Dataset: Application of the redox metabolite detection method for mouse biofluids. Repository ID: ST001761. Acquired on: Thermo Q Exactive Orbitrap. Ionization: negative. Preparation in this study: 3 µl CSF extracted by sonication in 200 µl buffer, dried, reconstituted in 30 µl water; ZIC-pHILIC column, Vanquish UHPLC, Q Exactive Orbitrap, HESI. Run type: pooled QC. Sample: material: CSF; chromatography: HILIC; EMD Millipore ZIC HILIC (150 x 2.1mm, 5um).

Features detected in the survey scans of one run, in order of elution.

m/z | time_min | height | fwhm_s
232.984 | 8.84 | 5.2e4 | 4
228.012 | 8.84 | 5.1e4 | 6
389.054 | 8.84 | 5.1e4 | 6
584.978 | 8.84 | 4.9e4 | 3
364.057 | 8.84 | 4.8e4 | 4
539.027 | 8.84 | 4.7e4 | 4
408.049 | 8.84 | 4.5e4 | 4
603.046 | 8.84 | 3.9e4 | 4
317.033 | 8.84 | 3.9e4 | 4
459.330 | 8.84 | 3.7e4 | 6
119.035 | 8.86 | 4.7e5 | 24
121.030 | 8.86 | 4.5e5 | 67
112.988 | 8.86 | 4.0e5 | 41
349.043 | 8.86 | 1.4e5 | 12
587.051 | 8.86 | 9.0e4 | 7
348.064 | 8.86 | 7.5e4 | 7
366.041 | 8.86 | 6.6e4 | 9
343.043 | 8.86 | 5.3e4 | 6
242.221 | 8.86 | 3.9e4 | 4
235.122 | 8.86 | 3.8e4 | 9
130.023 | 8.89 | 2.4e5 | 43
218.031 | 8.89 | 2.1e5 | 34
389.035 | 8.89 | 1.9e5 | 10
72.993 | 8.89 | 1.2e5 | 12
143.072 | 8.89 | 1.0e5 | 212
407.046 | 8.89 | 8.6e4 | 7
249.171 | 8.89 | 4.7e4 | 4
278.003 | 8.89 | 4.6e4 | 7
234.159 | 8.89 | 4.0e4 | 4
309.175 | 8.89 | 3.9e4 | 4
471.028 | 8.89 | 3.9e4 | 4
388.007 | 8.89 | 3.9e4 | 4
603.024 | 8.89 | 3.9e4 | 3
189.005 | 8.91 | 6.1e5 | 22
192.024 | 8.91 | 5.6e5 | 22
372.033 | 8.91 | 3.8e5 | 10
175.010 | 8.91 | 3.4e5 | 6
175.087 | 8.91 | 3.2e5 | 4
377.043 | 8.91 | 6.3e4 | 6
409.009 | 8.91 | 6.1e4 | 3
